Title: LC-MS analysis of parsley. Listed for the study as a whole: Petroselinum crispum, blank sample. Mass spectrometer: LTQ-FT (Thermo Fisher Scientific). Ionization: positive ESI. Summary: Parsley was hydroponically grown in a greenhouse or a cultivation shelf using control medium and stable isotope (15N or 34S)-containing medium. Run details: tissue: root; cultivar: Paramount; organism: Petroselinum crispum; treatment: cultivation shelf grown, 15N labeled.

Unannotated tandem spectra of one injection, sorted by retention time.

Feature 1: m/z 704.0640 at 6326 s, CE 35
384.1262 60.2 / 410.0515 30.4 / 426.0234 72.6 / 437.9542 25.1 / 468.0957 27.1 / 486.1508 82.0 / 572.0831 100.0 / 573.1591 51.4 / 581.9649 23.4 / 589.6601 18.7 / 599.9808 37.1 / 614.0639 72.5 / 618.1674 40.5 / 642.1226 38.3 / 657.8040 16.2 / 659.5263 17.9 / 660.3598 31.0 / 667.4095 16.5 / 673.6420 86.6 / 680.5048 15.7 / 686.0042 38.0 / 696.1761 17.9

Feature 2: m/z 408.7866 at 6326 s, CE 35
317.8982 3.7 / 318.8175 100.0 / 364.1401 8.2 / 365.2888 3.1 / 390.8856 5.0

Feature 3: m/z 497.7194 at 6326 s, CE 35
185.2059 15.6 / 273.9943 12.7 / 398.0095 15.7 / 403.3137 18.9 / 408.0619 18.6 / 434.9682 18.5 / 437.0055 32.4 / 451.3731 18.6 / 453.8665 17.1 / 455.0233 17.3 / 459.8824 15.6 / 467.2147 12.6 / 468.9080 43.3 / 469.8635 23.0 / 470.8779 18.6 / 475.8720 20.1 / 477.0971 58.8 / 479.8206 100.0 / 480.4943 14.1 / 488.3653 56.1 / 489.2379 23.1 / 491.8203 45.3

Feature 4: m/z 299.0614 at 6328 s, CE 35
222.8285 3.5 / 251.9722 3.3 / 253.8900 8.7 / 255.0888 17.2 / 255.9214 6.3 / 256.7878 3.1 / 258.1038 18.3 / 267.2904 6.3 / 270.8594 35.2 / 280.9900 100.0 / 282.2747 3.3 / 284.8127 7.8 / 285.9210 3.4 / 289.2440 13.3 / 290.1361 49.1 / 290.8098 5.9 / 294.9484 4.8

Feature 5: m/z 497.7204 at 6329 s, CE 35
328.1434 8.3 / 359.8968 9.1 / 381.0266 7.4 / 397.8499 6.6 / 400.7335 9.1 / 406.9525 13.5 / 409.7250 7.6 / 423.0957 9.2 / 423.7952 10.0 / 435.3965 12.6 / 439.2194 8.2 / 441.9767 9.1 / 453.1245 31.3 / 453.9730 9.1 / 460.3261 9.1 / 464.3344 8.3 / 469.7079 11.7 / 473.0491 6.6 / 477.1109 11.1 / 478.9672 34.5 / 479.8213 100.0 / 488.7756 13.7

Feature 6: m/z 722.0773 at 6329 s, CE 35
271.1055 35.9 / 313.2485 22.7 / 569.1121 43.9 / 591.7753 22.7 / 603.5839 20.1 / 616.7555 17.4 / 658.3299 41.7 / 659.6113 17.4 / 662.8672 66.5 / 664.6111 35.9 / 666.3602 22.7 / 675.4352 25.3 / 680.3852 17.4 / 685.5150 25.3 / 694.3415 20.1 / 700.0785 25.5 / 701.4172 47.0 / 711.0482 100.0 / 713.3789 25.3

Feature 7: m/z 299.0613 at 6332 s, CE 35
190.0612 3.3 / 226.0662 4.3 / 238.7845 3.7 / 252.0106 7.2 / 252.8817 5.2 / 255.0702 5.5 / 257.8355 10.2 / 263.3138 3.1 / 268.2058 3.5 / 268.8495 4.0 / 270.9608 26.4 / 275.9404 3.3 / 279.2080 6.9 / 281.0480 100.0 / 283.1042 9.2 / 283.8652 3.8 / 287.2075 6.1 / 289.1955 24.9 / 290.1012 26.7 / 292.7106 3.7

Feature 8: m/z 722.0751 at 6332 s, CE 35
579.0674 49.6 / 594.7120 63.2 / 611.1905 64.0 / 630.8515 19.3 / 648.5549 36.9 / 676.1453 90.2 / 680.5020 48.7 / 681.6763 25.2 / 685.6351 82.4 / 687.4717 69.1 / 693.7515 39.9 / 699.5793 100.0 / 703.6913 36.9 / 706.7051 69.7 / 707.7678 81.0 / 711.2588 76.9

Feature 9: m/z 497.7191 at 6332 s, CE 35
364.0042 20.6 / 392.8361 27.1 / 409.0197 22.2 / 426.2777 22.5 / 428.9866 31.6 / 435.9435 24.1 / 438.9870 20.6 / 445.9496 38.9 / 453.5221 64.6 / 454.4354 17.7 / 460.2809 22.6 / 468.8261 20.6 / 471.7896 29.0 / 472.5094 22.2 / 473.9809 19.2 / 478.8714 30.6 / 479.8748 92.1 / 481.4008 39.3 / 484.4267 25.5 / 488.2289 100.0 / 492.0456 20.5 / 492.7765 30.7

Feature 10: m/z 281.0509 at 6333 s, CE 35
249.0262 8.1 / 262.7649 10.0 / 265.0350 100.0

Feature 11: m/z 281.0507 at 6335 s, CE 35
249.0687 5.6 / 262.8267 9.4 / 265.0285 100.0

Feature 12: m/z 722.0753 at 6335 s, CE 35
617.7710 56.2 / 620.3082 12.2 / 651.9030 37.0 / 653.1476 52.9 / 665.9004 28.6 / 680.7524 14.0 / 683.0905 40.5 / 685.2068 32.5 / 689.1835 32.3 / 693.6614 25.3 / 696.8226 28.6 / 699.0725 100.0 / 704.9113 24.9 / 710.6232 28.9 / 712.9585 71.1 / 714.7661 14.0

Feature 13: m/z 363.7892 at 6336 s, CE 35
273.8928 8.0 / 276.1099 9.8 / 292.0096 4.0 / 318.7662 100.0 / 319.8383 78.3 / 335.9416 3.7 / 345.3664 4.6 / 346.0031 13.4

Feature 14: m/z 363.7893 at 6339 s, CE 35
273.8101 6.4 / 275.9017 5.0 / 291.8379 5.8 / 318.1924 15.6 / 318.8468 100.0 / 319.9071 85.4 / 335.6988 7.5 / 345.8916 12.3 / 354.7792 5.0 / 358.2672 4.1

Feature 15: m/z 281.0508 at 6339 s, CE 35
248.9518 6.8 / 262.8538 8.2 / 265.0247 100.0

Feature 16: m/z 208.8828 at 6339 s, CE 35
164.9260 3.8 / 190.8646 100.0 / 193.0489 21.6

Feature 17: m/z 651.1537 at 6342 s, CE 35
270.2578 9.2 / 271.1318 100.0 / 432.9706 7.1 / 519.1597 78.0 / 565.0595 13.6 / 572.5934 6.1 / 575.7781 6.2 / 576.5950 9.1 / 579.6235 8.6 / 604.9070 6.3 / 605.7473 13.1 / 607.5800 22.7 / 614.1985 16.0 / 622.4891 6.3 / 623.1213 16.7 / 624.2202 17.5 / 631.8485 14.6 / 638.7139 16.1

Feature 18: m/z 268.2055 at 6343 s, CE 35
156.2054 3.0 / 182.0040 22.3 / 183.2373 8.1 / 184.0131 6.8 / 196.1199 13.1 / 197.2052 15.8 / 209.9799 3.7 / 212.1220 100.0 / 214.1500 4.3 / 225.1429 3.6 / 239.0695 3.8 / 240.1909 3.2 / 249.8166 18.6 / 250.9072 5.3 / 252.1146 10.4 / 253.0281 4.6 / 259.0961 20.4

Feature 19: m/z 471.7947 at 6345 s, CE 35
304.1561 21.1 / 351.9875 35.9 / 352.8349 23.7 / 382.7769 18.9 / 408.0953 36.0 / 408.9648 100.0 / 413.2188 40.8 / 435.7634 38.5 / 443.2849 34.0 / 447.9756 21.3 / 450.0822 52.3 / 454.1508 18.5 / 457.7619 31.0 / 462.4490 35.9 / 466.8006 30.8

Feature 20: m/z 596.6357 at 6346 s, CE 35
292.2532 4.2 / 468.0997 3.0 / 472.4627 3.3 / 506.7486 55.2 / 507.8057 10.2 / 522.7267 100.0 / 524.5723 15.6 / 540.4571 10.8 / 545.2169 4.8 / 551.5490 3.6 / 552.4127 7.1 / 560.3169 9.6 / 566.3413 5.8 / 567.0815 8.0 / 568.4905 3.6 / 573.1745 5.0 / 573.8431 4.5 / 578.0944 8.7 / 578.7207 3.2 / 581.9161 4.8 / 583.1846 5.0 / 587.2701 6.5

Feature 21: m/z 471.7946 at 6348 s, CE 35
262.0902 21.6 / 284.1706 64.4 / 363.9392 80.7 / 367.0588 52.5 / 368.9296 33.2 / 404.1254 33.1 / 408.8913 60.4 / 426.8917 81.5 / 427.7555 68.2 / 433.6853 29.3 / 446.7555 56.5 / 451.2925 100.0 / 453.0103 76.0 / 456.0399 53.2 / 466.1058 74.1 / 467.1770 29.3 / 471.7883 33.2

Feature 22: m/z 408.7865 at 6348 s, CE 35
318.8407 100.0 / 350.8379 3.8 / 364.2316 7.8 / 365.1740 3.7 / 386.3904 3.1 / 390.7234 3.2

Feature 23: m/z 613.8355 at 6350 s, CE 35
462.1340 19.9 / 523.7819 100.0 / 532.4048 14.7 / 539.9460 23.6 / 541.6699 14.6 / 566.7563 17.7 / 568.3710 30.0 / 569.7703 33.0 / 570.5693 14.6 / 579.3848 14.0 / 584.0606 24.9 / 589.4949 20.0 / 595.8397 16.2 / 600.3820 12.1 / 602.1686 18.9

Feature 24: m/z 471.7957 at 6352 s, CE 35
333.3087 46.3 / 408.9241 55.9 / 410.2274 31.2 / 442.9573 27.1 / 444.3589 52.9 / 447.6719 37.9 / 449.8985 68.6 / 451.6876 48.8 / 454.0984 100.0 / 462.2862 42.2

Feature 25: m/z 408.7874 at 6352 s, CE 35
318.8578 100.0 / 364.1098 7.5 / 365.1380 4.0 / 391.0385 3.5

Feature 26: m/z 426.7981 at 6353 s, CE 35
258.1156 62.4 / 268.0069 33.9 / 325.9342 77.7 / 327.0996 51.9 / 337.0860 44.6 / 381.3152 55.9 / 382.2602 67.7 / 383.9353 100.0 / 401.9757 44.6 / 404.3877 47.9 / 405.8862 67.1 / 412.3091 37.7 / 413.3274 74.6 / 413.9839 64.0 / 420.0700 52.3 / 422.7313 38.5

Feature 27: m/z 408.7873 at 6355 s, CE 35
318.8400 100.0 / 364.2278 6.0

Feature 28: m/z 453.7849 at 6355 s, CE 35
363.9054 100.0 / 379.9070 5.9 / 381.2179 3.9 / 408.8730 18.0 / 438.8306 7.8

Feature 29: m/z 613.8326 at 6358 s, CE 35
523.8342 100.0 / 527.8329 9.6 / 541.6602 7.6 / 544.5768 10.9 / 572.2852 5.6 / 575.4014 9.0 / 576.3277 22.2 / 583.6238 5.6 / 600.1793 34.6 / 609.1612 11.8 / 610.2957 16.3

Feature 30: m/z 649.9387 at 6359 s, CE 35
564.0167 100.0 / 580.9133 35.4 / 585.3985 41.6 / 598.9832 34.9 / 603.3054 30.8 / 605.6386 23.3 / 622.4213 86.7 / 625.0453 67.0 / 631.8301 42.6 / 641.8831 75.0

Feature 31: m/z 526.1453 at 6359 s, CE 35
435.9180 63.9 / 446.3591 24.2 / 450.9817 9.7 / 451.8359 100.0 / 452.8098 19.2 / 464.4274 11.8 / 469.3622 40.3 / 482.8862 14.8 / 497.7151 22.2 / 507.9155 42.2 / 511.9485 8.7 / 516.4455 9.7 / 522.7227 10.8

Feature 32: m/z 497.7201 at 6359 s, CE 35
371.0799 75.6 / 423.9950 81.6 / 427.9325 36.2 / 439.8876 39.6 / 452.6667 93.5 / 454.4161 39.6 / 461.2913 29.2 / 467.4043 36.5 / 469.6587 100.0 / 475.0903 50.0 / 479.7119 29.2 / 482.1411 36.1 / 488.3136 29.2

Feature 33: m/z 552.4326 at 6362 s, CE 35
377.9385 24.1 / 435.9602 14.7 / 461.9288 65.3 / 463.0688 14.7 / 463.8407 24.1 / 479.9362 11.6 / 494.1010 29.1 / 506.8132 19.4 / 507.5844 16.6 / 508.7936 24.3 / 512.1518 27.2 / 515.3046 87.9 / 519.5918 16.7 / 522.2069 25.6 / 523.5809 16.2 / 524.7481 47.7 / 525.7141 41.6 / 529.2429 10.2 / 532.5812 19.5 / 533.7245 100.0 / 536.5056 19.7 / 549.1301 21.1

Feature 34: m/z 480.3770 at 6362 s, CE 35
318.8038 54.0 / 373.6826 3.1 / 389.8006 100.0 / 390.8712 24.3 / 407.8264 9.4 / 417.7787 4.2 / 433.4414 3.1 / 434.8752 26.4 / 435.8743 54.5 / 436.8425 17.7 / 442.9572 3.7 / 443.9162 12.6 / 451.9761 5.1 / 452.7295 20.0 / 457.0993 10.7 / 461.7630 7.9 / 464.9091 11.4 / 465.7103 4.8

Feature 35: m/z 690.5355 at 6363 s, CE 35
647.8497 38.4 / 661.8267 100.0 / 674.8359 62.9

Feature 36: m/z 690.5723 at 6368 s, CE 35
590.1414 35.3 / 609.5594 42.7 / 615.5964 100.0 / 637.9907 55.5 / 645.3086 32.0 / 646.0480 31.9 / 672.4379 26.9 / 683.0860 42.4

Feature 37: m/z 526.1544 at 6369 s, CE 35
435.7750 18.7 / 451.9228 100.0 / 453.8856 20.7 / 469.4070 35.2 / 480.2232 25.3 / 497.8878 51.4 / 503.8337 21.8 / 508.5133 10.0 / 511.9848 31.5 / 514.2836 15.4 / 516.9542 10.0 / 521.7115 15.5

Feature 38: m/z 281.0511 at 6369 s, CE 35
249.0393 7.0 / 262.8291 5.7 / 265.0326 100.0

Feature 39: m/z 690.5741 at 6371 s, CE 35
376.0704 68.4 / 577.1345 64.7 / 644.0938 27.4 / 648.7010 42.1 / 653.2010 34.7 / 664.1606 100.0 / 667.5767 45.8 / 690.5800 47.1

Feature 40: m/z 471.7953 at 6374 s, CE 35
426.3628 34.7 / 427.7778 24.4 / 438.0535 26.8 / 442.9944 100.0 / 450.1386 79.0 / 457.8570 32.5

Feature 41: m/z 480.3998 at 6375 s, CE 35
318.8257 30.5 / 380.1262 6.5 / 389.8055 100.0 / 390.9022 29.0 / 392.0885 3.3 / 407.8204 17.2 / 420.7410 6.8 / 434.8515 62.5 / 435.9016 28.4 / 436.7625 6.1 / 437.7977 4.1 / 461.7878 4.1 / 462.8349 12.2 / 465.9158 8.0 / 470.1997 9.6 / 470.8240 4.9

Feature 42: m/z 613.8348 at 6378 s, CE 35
480.2119 19.9 / 494.1080 17.7 / 523.9603 100.0 / 525.4933 25.0 / 539.9474 17.6 / 561.5042 44.7 / 590.2961 53.6 / 592.1617 78.1 / 595.8936 27.1 / 608.0541 55.6

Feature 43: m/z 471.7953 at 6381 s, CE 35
410.0124 41.2 / 435.7625 96.4 / 448.1770 41.1 / 448.9905 88.2 / 449.6628 100.0 / 457.3889 49.3 / 463.3019 81.9

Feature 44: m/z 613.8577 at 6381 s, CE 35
523.8530 100.0 / 541.4263 37.0 / 567.8231 57.8 / 571.4986 40.2 / 573.4788 33.7 / 576.3036 30.3 / 577.6498 54.1 / 585.4824 62.8 / 596.6171 27.2

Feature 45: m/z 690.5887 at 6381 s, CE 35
672.5792 30.5 / 684.1326 100.0

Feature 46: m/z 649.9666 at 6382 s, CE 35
622.6733 64.7 / 635.4954 51.0 / 638.3665 100.0

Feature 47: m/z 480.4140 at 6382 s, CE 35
318.8079 24.0 / 389.8974 100.0 / 390.8620 59.8 / 434.8376 77.5 / 435.8605 35.7 / 445.6955 7.0 / 451.6790 12.8 / 457.2915 10.3 / 466.3250 25.9 / 466.9557 10.3 / 471.2064 14.6

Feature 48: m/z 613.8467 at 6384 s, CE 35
539.7139 37.0 / 585.6733 95.1 / 587.0986 100.0

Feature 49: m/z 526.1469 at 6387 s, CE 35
289.2619 20.7 / 435.8763 30.5 / 437.0463 39.3 / 438.8415 30.9 / 451.8291 100.0 / 452.8476 31.1 / 465.4625 28.5 / 469.8082 24.6 / 481.9421 33.0 / 497.8235 53.1 / 508.6544 30.1 / 520.9634 86.2

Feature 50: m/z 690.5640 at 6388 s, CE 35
552.7256 100.0

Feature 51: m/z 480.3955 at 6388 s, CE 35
318.8812 44.4 / 365.8941 9.2 / 389.7874 100.0 / 390.7802 27.8 / 412.9197 13.0 / 417.8022 6.6 / 420.8268 6.0 / 434.9329 63.4 / 435.7841 53.9 / 436.9553 8.5 / 451.9775 6.0 / 452.9099 9.8 / 457.5167 13.0 / 461.9099 26.1 / 471.3710 27.2

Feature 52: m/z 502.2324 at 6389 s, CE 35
467.1381 69.0 / 472.1106 52.4 / 474.6639 68.3 / 486.9607 100.0 / 487.7629 68.4

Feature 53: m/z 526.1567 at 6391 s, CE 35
451.9197 100.0 / 469.4343 21.6 / 501.6599 63.7 / 512.5266 31.1

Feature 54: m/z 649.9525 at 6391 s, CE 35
564.3736 54.9 / 606.8867 21.5 / 640.2979 100.0 / 645.9537 33.5

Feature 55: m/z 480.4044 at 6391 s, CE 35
318.9310 76.1 / 389.8134 100.0 / 390.7971 42.4 / 406.9399 4.5 / 407.8315 23.7 / 409.0024 7.4 / 420.6835 9.9 / 434.8086 23.7 / 435.8524 79.6 / 444.3687 19.0 / 457.3997 7.4 / 461.7602 25.8 / 464.7599 18.8 / 471.9354 6.8 / 475.5241 15.1

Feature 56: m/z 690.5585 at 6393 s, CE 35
552.7646 100.0 / 569.3240 64.5 / 645.5845 97.8 / 669.0721 66.9

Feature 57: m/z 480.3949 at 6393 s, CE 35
318.8783 94.9 / 389.7884 100.0 / 390.7775 46.4 / 407.4462 17.3 / 408.9464 5.3 / 434.8052 39.8 / 435.8378 34.1 / 436.9603 22.7 / 438.0951 5.3 / 452.2834 5.8 / 452.9888 6.4 / 461.8971 26.1 / 464.8543 13.7 / 465.8448 8.1 / 471.2966 8.6 / 475.2025 6.4

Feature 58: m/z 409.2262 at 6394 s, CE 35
318.9140 100.0 / 319.9130 22.8 / 350.8210 4.3 / 404.3399 3.3

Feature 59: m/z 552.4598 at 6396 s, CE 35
461.8292 31.9 / 526.3228 100.0 / 534.6106 39.6 / 537.7894 50.6

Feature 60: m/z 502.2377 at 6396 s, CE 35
413.6436 100.0 / 475.5136 56.0
